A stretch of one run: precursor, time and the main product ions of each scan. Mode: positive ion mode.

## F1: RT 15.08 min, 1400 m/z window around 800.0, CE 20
124.0987 999

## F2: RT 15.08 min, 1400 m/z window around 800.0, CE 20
124.0984 999

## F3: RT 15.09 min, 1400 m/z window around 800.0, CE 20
124.1032 825
124.0942 999

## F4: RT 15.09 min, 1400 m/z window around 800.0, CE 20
124.0972 999

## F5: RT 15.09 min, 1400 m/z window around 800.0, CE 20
124.1062 489
124.0950 999

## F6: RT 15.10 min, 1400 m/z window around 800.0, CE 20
124.0968 999

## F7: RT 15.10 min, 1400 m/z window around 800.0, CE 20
124.0988 999

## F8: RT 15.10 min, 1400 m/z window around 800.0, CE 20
124.0941 999

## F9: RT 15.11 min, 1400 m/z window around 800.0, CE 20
124.0967 999

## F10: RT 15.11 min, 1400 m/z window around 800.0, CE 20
124.0975 999

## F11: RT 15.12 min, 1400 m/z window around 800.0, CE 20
124.0978 999

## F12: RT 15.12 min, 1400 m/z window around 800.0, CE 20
124.0981 999

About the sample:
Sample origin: Centella asiatica
Instrument: Waters Synapt-XS
Method: HSS T3 C18 reversed phase, positive ESI, Synapt XS
Extract: methanol
Callus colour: purple
Treatment: white LED light
Material: callus
Run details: sample source: Centella callus
Project: Reprogramming the metabolome of Centella asiatica (L.) Urban callus: Profiling of newly synthesized cryptic anthocyanins triggered by LED light exposure
